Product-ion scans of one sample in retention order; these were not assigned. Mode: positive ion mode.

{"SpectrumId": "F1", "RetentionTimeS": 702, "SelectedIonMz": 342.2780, "data": {"184.074": 999, "262.253": 673, "125.000": 164, "86.097": 138, "263.254": 119, "185.077": 77, "256.261": 52}}

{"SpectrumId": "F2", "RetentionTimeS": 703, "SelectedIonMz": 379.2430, "data": {"184.073": 999, "370.238": 225, "379.244": 203, "251.123": 195, "124.999": 96, "371.240": 85, "318.163": 81, "185.076": 72, "260.236": 59, "86.096": 57, "252.117": 56, "258.001": 52, "262.249": 49}}

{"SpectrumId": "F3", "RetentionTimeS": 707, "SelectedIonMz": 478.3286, "data": {"478.334": 999, "184.073": 445, "262.251": 396, "124.996": 284, "151.150": 196, "277.249": 168, "95.086": 165, "354.107": 158, "166.980": 140, "169.915": 137, "257.847": 137, "142.121": 130, "93.955": 126, "239.283": 126, "214.944": 119, "417.246": 116, "462.329": 116, "476.315": 116, "248.021": 109, "434.340": 109, "205.014": 102, "213.143": 98}}

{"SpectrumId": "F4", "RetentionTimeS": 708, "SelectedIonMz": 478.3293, "data": {"478.331": 999, "184.073": 365, "262.254": 329, "462.433": 258, "444.440": 198, "166.071": 190, "276.862": 190, "419.761": 170, "434.299": 166, "405.221": 159, "155.053": 155, "181.008": 155, "102.087": 143, "167.052": 139, "181.030": 131, "86.094": 127, "97.059": 127, "293.072": 127, "430.276": 123, "181.083": 119, "279.228": 119, "433.427": 119}}

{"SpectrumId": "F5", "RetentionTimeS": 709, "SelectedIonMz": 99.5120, "data": {"97.009": 999, "88.004": 402, "98.008": 269, "89.001": 197, "78.998": 190}}

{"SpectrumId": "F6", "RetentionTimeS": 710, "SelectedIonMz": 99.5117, "data": {"97.010": 999, "88.004": 825, "79.996": 297, "83.997": 210, "98.003": 174, "84.985": 106, "89.000": 63, "82.065": 49}}

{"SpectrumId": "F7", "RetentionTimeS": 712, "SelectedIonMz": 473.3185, "data": {"361.192": 999, "417.257": 908, "305.131": 829, "473.318": 804, "249.068": 746, "362.194": 319, "418.260": 198, "306.137": 109, "173.035": 73, "363.195": 73, "251.056": 65, "471.370": 57, "250.069": 56, "251.912": 55, "157.996": 49, "411.047": 49, "211.935": 47, "213.108": 47, "326.286": 47, "417.206": 44, "233.037": 42, "444.752": 41}}

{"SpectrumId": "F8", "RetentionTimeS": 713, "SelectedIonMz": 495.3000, "data": {"495.305": 999, "184.075": 178, "478.332": 36, "462.391": 27, "369.005": 26, "415.737": 25, "95.088": 24, "185.080": 24, "481.218": 24, "431.915": 24, "299.086": 23, "379.738": 22, "281.210": 21, "176.982": 20, "291.021": 18, "382.108": 18, "492.286": 18, "223.237": 17, "225.004": 17, "269.130": 17, "331.269": 17, "420.337": 17}}

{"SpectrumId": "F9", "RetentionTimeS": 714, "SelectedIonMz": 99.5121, "data": {"88.004": 999, "97.009": 410, "78.999": 324, "98.006": 192, "88.056": 128, "89.002": 65}}

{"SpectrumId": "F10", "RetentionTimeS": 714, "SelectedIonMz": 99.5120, "data": {"88.005": 999, "97.010": 996, "84.995": 156, "89.002": 113}}

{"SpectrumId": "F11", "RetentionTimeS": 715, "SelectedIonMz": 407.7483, "data": {"184.073": 999, "337.167": 919, "86.096": 492, "163.014": 455, "339.163": 440, "124.999": 411, "338.167": 266, "407.749": 248, "170.994": 212, "181.024": 206, "203.021": 206, "334.172": 187, "189.002": 163, "239.057": 159, "258.006": 150, "264.269": 134, "165.022": 130, "185.010": 130, "199.026": 126, "340.163": 116, "125.133": 115, "83.086": 110}}

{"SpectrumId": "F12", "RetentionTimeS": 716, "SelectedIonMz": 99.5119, "data": {"97.009": 999, "98.004": 399, "78.998": 333, "88.006": 278, "93.056": 104, "76.934": 97}}

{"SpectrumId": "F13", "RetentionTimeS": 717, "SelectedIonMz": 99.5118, "data": {"97.009": 999, "88.003": 248, "78.999": 212, "79.996": 131, "90.003": 97, "97.098": 76, "89.000": 59, "96.857": 47}}

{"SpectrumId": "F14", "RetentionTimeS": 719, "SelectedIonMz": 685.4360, "data": {"685.436": 999, "184.073": 793, "185.075": 55, "124.999": 51}}

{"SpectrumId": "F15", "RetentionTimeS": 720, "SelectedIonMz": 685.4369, "data": {"184.073": 999, "685.434": 612}}

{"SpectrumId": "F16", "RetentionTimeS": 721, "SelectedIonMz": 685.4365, "data": {"184.073": 999, "685.436": 440, "125.000": 53}}

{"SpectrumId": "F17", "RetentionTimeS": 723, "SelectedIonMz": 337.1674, "data": {"184.074": 999, "250.248": 470, "97.101": 215, "236.243": 119, "95.084": 117, "123.079": 117, "86.098": 101, "193.054": 101, "256.272": 93, "164.151": 88, "215.026": 86, "137.059": 83, "124.998": 80, "127.151": 78, "337.168": 78, "157.143": 75, "210.995": 75, "223.041": 75, "157.031": 70, "243.045": 70, "278.153": 70, "183.026": 65}}

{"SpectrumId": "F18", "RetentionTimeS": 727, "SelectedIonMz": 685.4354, "data": {"184.073": 999, "685.436": 209, "124.999": 69, "185.076": 40}}

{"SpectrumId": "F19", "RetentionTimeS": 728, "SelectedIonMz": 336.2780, "data": {"184.074": 999, "250.253": 323, "95.085": 230, "139.145": 129, "165.092": 116, "198.994": 116, "231.868": 116, "104.105": 101, "166.168": 98, "223.098": 98, "301.288": 98, "303.310": 93, "140.982": 90, "206.025": 88, "265.252": 88, "185.070": 85, "191.001": 85, "254.246": 83, "334.143": 83, "125.000": 80, "201.144": 80, "227.038": 80}}

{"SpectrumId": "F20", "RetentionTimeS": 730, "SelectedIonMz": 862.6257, "data": {"184.073": 999, "264.268": 929, "520.507": 288, "521.511": 249, "265.271": 195, "282.277": 156, "844.605": 150, "124.998": 107, "846.626": 103, "860.625": 92, "252.268": 88, "538.520": 80, "756.551": 70, "86.095": 61, "284.000": 59, "502.495": 56, "859.612": 55, "185.073": 53, "268.000": 52, "284.292": 51, "97.102": 50, "845.623": 48}}

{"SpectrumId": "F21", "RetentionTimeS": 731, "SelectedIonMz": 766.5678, "data": {"184.073": 999, "766.576": 156, "185.076": 107, "125.000": 82, "101.071": 66, "762.590": 41}}

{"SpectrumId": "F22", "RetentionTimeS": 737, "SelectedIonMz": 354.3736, "data": {"354.377": 999, "284.295": 252, "184.073": 93, "133.976": 71, "131.120": 70, "126.066": 66, "141.097": 60, "239.208": 60, "109.099": 58, "198.094": 58, "265.272": 56, "180.059": 55, "227.843": 55, "175.067": 53, "264.274": 53, "285.016": 53, "127.019": 51, "181.039": 51, "352.344": 50, "267.129": 46, "184.051": 43, "200.199": 38}}

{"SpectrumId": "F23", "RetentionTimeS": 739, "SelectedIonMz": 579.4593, "data": {"579.461": 999, "559.469": 187, "279.234": 82, "577.486": 81, "95.086": 71, "145.102": 69, "289.288": 68, "518.483": 64, "560.468": 61, "217.189": 53, "191.146": 52, "274.094": 52, "436.340": 52, "293.246": 51, "293.097": 46, "125.131": 44, "246.230": 44, "197.049": 41, "263.237": 41, "287.065": 41, "184.075": 40, "241.174": 40}}

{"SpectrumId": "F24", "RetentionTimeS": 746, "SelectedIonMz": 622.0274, "data": {"622.026": 999, "289.945": 167, "539.996": 153, "620.502": 112, "619.416": 89, "184.072": 85, "339.252": 77, "311.954": 68, "212.911": 65, "455.989": 64, "393.964": 62, "415.968": 57, "206.971": 51, "186.964": 50, "395.967": 50, "328.289": 47, "619.470": 47, "274.935": 45, "247.930": 43, "394.972": 43, "329.156": 41, "618.429": 41}}

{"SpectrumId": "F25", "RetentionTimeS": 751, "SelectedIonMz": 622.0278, "data": {"622.030": 999, "540.011": 148, "245.936": 107, "226.916": 59, "274.936": 55, "351.962": 55, "620.457": 54, "228.911": 53, "413.981": 46, "558.015": 45, "168.974": 43, "268.932": 43, "181.042": 42, "619.517": 42, "289.937": 39, "329.960": 38, "125.057": 37, "288.929": 37, "205.954": 36, "475.988": 36, "478.987": 36, "313.178": 34}}

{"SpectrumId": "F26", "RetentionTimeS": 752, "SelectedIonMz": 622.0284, "data": {"622.029": 999, "540.006": 141, "619.491": 114, "558.011": 95, "477.994": 81, "248.917": 71, "371.970": 65, "206.970": 63, "455.982": 61, "351.951": 58, "229.919": 56, "475.989": 54, "263.958": 53, "86.098": 52, "415.970": 50, "227.898": 49, "289.954": 49, "294.260": 49, "585.349": 48, "602.419": 47, "291.942": 46, "311.308": 46}}

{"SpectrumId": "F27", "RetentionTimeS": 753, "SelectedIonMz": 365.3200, "data": {"365.321": 999, "157.101": 208, "184.072": 180, "225.164": 167, "183.115": 161, "211.148": 134, "81.071": 123, "168.093": 123, "173.134": 109, "83.086": 107, "195.113": 102, "109.097": 100, "143.083": 91, "264.268": 84, "239.179": 82, "315.152": 78, "349.346": 78, "145.099": 75, "197.135": 70, "175.149": 69, "139.113": 68, "209.128": 62}}

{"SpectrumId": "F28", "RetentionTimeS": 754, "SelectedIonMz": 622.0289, "data": {"622.031": 999, "540.010": 110, "477.993": 87, "475.992": 84, "184.074": 83, "393.970": 72, "619.498": 72, "229.929": 61, "269.943": 61, "309.955": 60, "227.916": 54, "164.966": 53, "247.935": 49, "245.943": 48, "234.175": 46, "229.220": 44, "248.918": 44, "228.912": 41, "333.955": 41, "336.951": 41, "508.445": 41, "262.251": 40}}

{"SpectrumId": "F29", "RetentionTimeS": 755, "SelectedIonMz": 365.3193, "data": {"365.319": 999, "81.071": 90, "184.073": 77, "183.117": 74, "169.100": 64, "349.340": 61, "265.276": 59, "213.164": 58, "173.131": 49, "157.101": 48, "159.107": 48, "185.134": 45, "199.135": 42, "79.054": 41, "95.083": 41, "328.201": 41, "186.134": 37, "86.101": 36, "161.131": 35, "107.086": 35, "219.165": 35, "226.221": 35}}

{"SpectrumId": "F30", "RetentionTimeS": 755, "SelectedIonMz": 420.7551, "data": {"184.073": 999, "337.165": 953, "86.096": 374, "174.989": 286, "339.157": 235, "225.046": 230, "142.998": 228, "279.086": 207, "227.062": 195, "189.008": 193, "420.757": 190, "226.047": 188, "201.010": 172, "157.017": 158, "255.989": 156, "165.023": 153, "227.035": 153, "185.014": 146, "98.985": 144, "182.995": 130, "149.025": 128, "338.187": 123}}

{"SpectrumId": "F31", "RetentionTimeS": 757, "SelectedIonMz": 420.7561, "data": {"184.073": 999, "86.095": 643, "189.006": 462, "337.170": 329, "339.166": 315, "335.150": 290, "170.992": 258, "185.010": 251, "85.099": 247, "125.003": 231, "420.752": 211, "157.013": 163, "341.162": 159, "338.174": 150, "225.040": 147, "164.995": 145, "181.051": 140, "160.972": 136, "239.062": 136, "93.071": 131, "176.987": 131, "353.182": 129}}

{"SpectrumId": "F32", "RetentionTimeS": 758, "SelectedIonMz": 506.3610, "data": {"506.365": 999, "504.345": 135, "125.000": 96, "184.073": 93, "503.285": 79, "503.417": 77, "383.291": 74, "295.092": 73, "97.065": 67, "249.229": 65, "240.095": 64, "282.276": 62, "111.080": 58, "262.234": 55, "503.373": 53, "191.144": 52, "199.198": 52, "409.381": 52, "421.328": 52, "501.504": 52, "137.110": 50, "233.115": 50}}

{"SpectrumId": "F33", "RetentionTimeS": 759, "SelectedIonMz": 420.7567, "data": {"184.076": 999, "337.159": 648, "420.761": 406, "86.095": 396, "163.015": 388, "182.996": 273, "140.985": 253, "181.025": 248, "339.166": 218, "239.040": 210, "225.042": 208, "189.009": 203, "185.079": 193, "226.052": 193, "253.074": 180, "124.997": 175, "174.993": 173, "240.098": 173, "207.072": 158, "203.027": 155, "338.171": 153, "197.783": 150}}

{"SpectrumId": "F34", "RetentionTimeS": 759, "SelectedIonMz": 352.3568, "data": {"352.357": 999, "184.074": 127, "179.068": 45, "85.098": 38, "342.786": 34, "101.867": 33, "262.251": 31, "142.997": 28, "238.106": 26, "264.268": 26, "293.166": 26, "265.261": 23, "350.288": 23, "253.065": 22, "335.249": 13}}

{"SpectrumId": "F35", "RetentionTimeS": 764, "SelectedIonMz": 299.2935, "data": {"299.297": 999, "85.100": 110, "97.063": 72, "117.096": 64, "103.074": 63, "177.166": 47, "97.097": 42, "265.944": 41, "111.120": 39, "97.080": 38, "125.096": 38, "98.108": 36, "112.121": 36, "147.084": 36, "113.058": 34, "153.090": 34, "255.114": 34, "297.117": 34, "223.203": 33, "81.071": 31, "209.116": 31, "279.226": 31}}

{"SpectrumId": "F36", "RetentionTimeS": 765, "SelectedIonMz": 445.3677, "data": {"445.367": 999, "139.076": 692, "307.297": 676, "184.074": 467, "417.372": 379, "97.102": 360, "427.370": 353, "139.146": 242, "289.290": 232, "81.071": 225, "151.073": 223, "193.091": 221, "385.344": 221, "95.088": 218, "189.094": 205, "403.347": 202, "125.133": 193, "83.086": 179, "133.095": 165, "163.143": 165, "109.100": 158, "123.083": 153}}

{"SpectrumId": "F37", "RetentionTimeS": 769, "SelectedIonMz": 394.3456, "data": {"394.348": 999, "184.074": 424, "134.098": 188, "322.258": 124, "237.112": 93, "195.101": 74, "323.258": 61, "266.285": 53, "83.083": 52, "120.073": 52, "373.233": 52, "136.116": 50, "137.056": 50, "149.118": 50, "383.246": 50, "236.233": 49, "262.256": 49, "333.179": 49, "392.799": 49, "186.081": 47, "335.180": 47, "211.053": 46}}

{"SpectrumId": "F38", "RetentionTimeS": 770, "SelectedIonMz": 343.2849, "data": {"184.076": 999, "264.270": 583, "124.999": 223, "265.260": 140, "163.117": 128, "85.100": 109, "249.192": 106, "161.084": 92, "299.126": 92, "113.058": 89, "208.210": 89, "341.255": 87, "149.134": 78, "253.137": 78, "236.906": 67, "225.885": 64, "185.075": 61, "263.247": 61, "246.031": 42}}

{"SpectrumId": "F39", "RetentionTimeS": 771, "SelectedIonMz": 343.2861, "data": {"184.074": 999, "264.269": 471, "125.001": 223, "86.096": 102, "265.275": 93, "224.167": 60, "221.153": 57, "149.135": 54, "123.120": 51, "82.061": 45, "118.967": 45, "305.260": 45, "341.271": 45, "137.098": 44, "273.188": 43, "93.069": 41, "256.267": 41, "185.061": 40, "300.313": 40}}

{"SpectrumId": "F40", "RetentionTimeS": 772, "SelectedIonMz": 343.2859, "data": {"184.074": 999, "264.268": 469, "86.097": 147, "265.268": 74, "236.236": 67, "95.090": 60, "125.000": 60, "256.264": 45, "185.072": 43}}

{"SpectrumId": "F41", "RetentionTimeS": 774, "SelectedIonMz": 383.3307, "data": {"383.331": 999, "247.242": 128, "184.075": 95, "175.113": 68, "197.132": 58, "149.098": 49, "211.146": 46, "95.087": 45, "248.248": 31, "191.177": 26, "299.134": 25, "147.078": 25, "302.827": 25, "365.326": 25, "119.083": 24, "125.020": 24, "189.125": 24, "214.238": 24, "169.102": 23, "175.149": 23, "111.086": 21, "156.962": 21}}

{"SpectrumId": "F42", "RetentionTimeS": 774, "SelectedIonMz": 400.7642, "data": {"184.073": 999, "389.255": 812, "389.757": 578, "380.254": 530, "390.251": 292, "371.238": 253, "381.246": 202, "302.155": 200, "294.151": 169, "372.249": 165, "300.163": 146, "295.157": 139, "390.752": 132, "264.273": 120, "381.749": 120, "293.151": 118, "295.137": 114, "390.725": 82, "124.996": 76, "185.076": 76, "192.035": 76, "388.259": 75}}

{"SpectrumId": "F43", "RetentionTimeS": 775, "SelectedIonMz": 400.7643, "data": {"184.073": 999, "389.256": 706, "380.251": 503, "371.244": 381, "389.759": 241, "381.250": 238, "390.254": 211, "371.748": 194, "124.999": 158, "380.747": 129, "301.163": 128, "390.754": 117, "294.168": 116, "372.739": 96, "302.155": 95, "287.154": 90, "353.847": 81, "86.097": 80, "185.076": 71, "258.017": 70, "296.160": 68, "197.058": 66}}

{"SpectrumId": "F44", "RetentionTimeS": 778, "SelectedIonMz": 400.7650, "data": {"184.073": 999, "389.254": 600, "380.249": 284, "371.245": 219, "380.752": 217, "390.259": 208, "389.758": 138, "294.157": 136, "372.239": 113, "381.251": 98, "302.158": 76, "124.999": 75, "371.748": 70, "381.744": 63, "390.756": 60, "239.999": 59, "186.088": 54, "301.161": 53, "86.097": 52, "85.100": 51, "303.153": 48, "222.966": 47}}

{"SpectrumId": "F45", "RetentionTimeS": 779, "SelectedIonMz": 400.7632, "data": {"184.073": 999, "389.256": 359, "389.760": 318, "380.251": 241, "294.163": 227, "86.095": 198, "371.246": 182, "300.161": 170, "390.257": 165, "390.762": 155, "381.251": 83, "224.065": 81, "372.240": 78, "373.251": 66, "301.169": 60, "302.157": 53, "264.269": 51, "391.261": 51, "166.021": 50, "382.236": 50, "297.152": 49, "380.763": 47}}

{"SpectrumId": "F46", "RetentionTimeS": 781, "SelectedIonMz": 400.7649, "data": {"184.073": 999, "389.258": 282, "380.254": 254, "390.256": 233, "389.756": 184, "371.250": 175, "294.159": 122, "381.250": 103, "293.146": 93, "382.251": 91, "86.095": 78, "391.758": 67, "398.261": 61, "371.754": 60, "380.750": 60, "389.694": 54, "166.064": 53, "390.748": 51, "124.998": 50, "183.046": 50, "372.244": 47, "207.064": 44}}

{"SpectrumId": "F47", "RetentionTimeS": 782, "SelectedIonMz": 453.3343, "data": {"453.336": 999, "187.038": 585, "184.070": 40, "205.046": 39, "174.990": 31, "282.132": 31, "421.710": 27, "186.071": 26, "229.083": 26, "85.101": 24, "325.153": 24}}

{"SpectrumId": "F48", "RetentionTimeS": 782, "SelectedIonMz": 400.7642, "data": {"184.074": 999, "389.255": 500, "380.248": 306, "389.756": 229, "390.255": 171, "371.248": 159, "294.157": 122, "185.076": 107, "380.748": 107, "391.267": 103, "390.761": 86, "293.146": 82, "371.750": 80, "381.257": 57, "381.753": 56, "266.128": 48, "302.160": 46, "200.920": 43, "297.672": 42, "83.086": 42}}

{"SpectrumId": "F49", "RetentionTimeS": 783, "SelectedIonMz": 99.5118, "data": {"88.003": 999, "97.009": 930, "98.009": 336, "92.999": 119, "79.997": 113, "79.000": 107}}

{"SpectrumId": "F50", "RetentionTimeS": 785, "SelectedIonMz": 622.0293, "data": {"622.031": 999, "540.003": 107, "245.937": 77, "267.937": 67, "393.969": 65, "475.976": 62, "620.516": 59, "269.936": 58, "248.912": 53, "331.947": 51, "455.992": 48, "212.918": 46, "477.987": 46, "618.423": 44, "620.431": 43, "201.160": 42, "125.990": 40, "246.984": 38, "329.956": 38, "221.937": 37, "540.081": 37, "170.966": 36}}

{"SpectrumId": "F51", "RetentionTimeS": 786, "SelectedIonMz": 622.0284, "data": {"622.030": 999, "540.006": 105, "329.957": 75, "290.940": 61, "374.974": 61, "210.922": 53, "393.971": 52, "620.506": 46, "243.939": 45, "180.942": 43, "413.987": 43, "269.928": 42, "478.003": 40, "618.418": 39, "248.914": 38, "415.963": 37, "432.760": 37, "211.921": 35, "162.963": 34, "229.926": 34, "453.752": 34, "196.170": 32}}

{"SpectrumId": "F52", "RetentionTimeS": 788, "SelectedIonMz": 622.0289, "data": {"622.028": 999, "540.001": 134, "477.986": 67, "351.959": 44, "558.029": 43, "310.310": 41, "228.911": 40, "250.914": 36, "274.933": 35, "619.421": 34, "245.933": 32, "229.931": 32, "393.974": 32, "540.044": 31, "329.943": 30, "287.948": 30, "269.932": 29, "205.981": 28, "331.958": 28, "501.126": 27, "81.072": 27, "620.473": 27}}

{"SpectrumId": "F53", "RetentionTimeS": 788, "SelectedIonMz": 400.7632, "data": {"184.073": 999, "380.243": 284, "371.245": 175, "389.761": 158, "390.261": 112, "389.262": 105, "125.000": 103, "301.159": 88, "296.158": 83, "185.075": 82, "390.759": 78, "381.249": 72, "371.743": 69, "307.165": 65, "272.988": 58, "336.206": 57, "222.041": 54, "99.044": 53, "294.156": 52, "357.227": 52, "372.247": 52, "172.987": 49}}

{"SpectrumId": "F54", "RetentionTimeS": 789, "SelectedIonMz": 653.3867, "data": {"653.387": 999, "261.220": 58, "581.292": 53, "634.586": 47, "243.082": 42, "184.074": 41, "633.523": 37, "649.427": 36, "265.276": 34, "308.114": 32, "239.058": 30, "365.215": 30, "121.101": 29, "650.433": 29, "640.942": 29, "651.484": 28, "633.968": 27, "651.337": 27, "250.175": 27, "370.359": 27, "447.216": 26, "231.105": 25}}

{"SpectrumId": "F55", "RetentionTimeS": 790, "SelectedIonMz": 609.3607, "data": {"609.358": 999, "336.222": 70, "591.584": 67, "324.307": 56, "606.406": 56, "603.932": 51, "184.067": 49, "513.464": 45, "133.088": 43, "298.165": 41, "237.112": 40, "282.274": 40, "482.289": 40, "155.027": 38, "183.056": 38, "101.059": 37, "307.305": 37, "360.382": 37, "484.467": 37, "606.611": 37, "293.224": 36, "589.569": 36}}

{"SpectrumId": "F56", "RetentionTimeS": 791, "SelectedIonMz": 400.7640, "data": {"184.073": 999, "389.257": 630, "380.249": 385, "390.259": 216, "294.155": 188, "371.245": 188, "389.759": 157, "86.097": 142, "302.158": 139, "125.000": 121, "295.156": 95, "381.251": 77, "380.756": 76, "371.740": 71, "392.250": 68, "212.052": 64, "274.077": 64, "198.042": 62, "264.267": 60, "170.997": 54, "195.069": 51, "382.262": 51}}

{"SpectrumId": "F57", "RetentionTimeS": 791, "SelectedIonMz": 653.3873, "data": {"653.387": 999, "473.353": 59, "355.203": 54, "323.145": 50, "607.389": 50, "239.991": 46, "651.342": 44, "118.995": 42, "261.216": 42, "496.323": 42, "618.407": 40, "217.125": 39, "650.469": 39, "257.081": 38, "278.297": 38, "594.479": 38, "163.112": 36, "252.063": 36, "118.085": 35, "543.660": 35, "634.593": 35, "156.073": 34}}

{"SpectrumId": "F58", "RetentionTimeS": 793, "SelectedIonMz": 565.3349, "data": {"565.334": 999, "282.279": 107, "310.312": 71, "311.308": 51, "562.313": 41, "324.150": 39, "562.413": 36, "432.385": 36, "279.077": 34, "142.099": 33, "283.279": 33, "121.100": 30, "145.059": 29, "215.122": 28, "311.136": 28, "152.153": 26, "165.131": 26, "392.185": 26, "401.323": 26, "140.045": 25, "184.081": 25, "255.129": 25}}

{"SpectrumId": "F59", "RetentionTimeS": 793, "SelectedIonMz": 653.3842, "data": {"653.383": 999, "419.181": 55, "184.071": 54, "118.085": 48, "361.270": 45, "235.127": 44, "359.204": 43, "469.308": 40, "294.191": 39, "365.143": 39, "447.218": 39, "340.287": 38, "650.436": 37, "650.691": 37, "231.202": 36, "651.571": 36, "142.100": 35, "119.090": 34, "261.236": 34, "346.106": 34, "375.254": 33, "581.288": 33}}

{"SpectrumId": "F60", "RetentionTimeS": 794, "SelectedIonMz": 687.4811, "data": {"687.482": 999, "184.074": 582, "141.016": 82, "185.077": 76, "406.162": 59, "672.449": 49, "231.084": 40, "213.073": 39, "337.275": 35, "229.072": 34, "685.448": 33, "684.411": 29, "126.029": 26, "461.362": 25, "125.021": 24}}

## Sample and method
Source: Homo sapiens
MS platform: maXis 4G
Preparation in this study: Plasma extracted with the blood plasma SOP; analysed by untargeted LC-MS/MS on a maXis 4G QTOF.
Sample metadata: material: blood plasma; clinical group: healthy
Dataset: Nobel twin study blood plasma
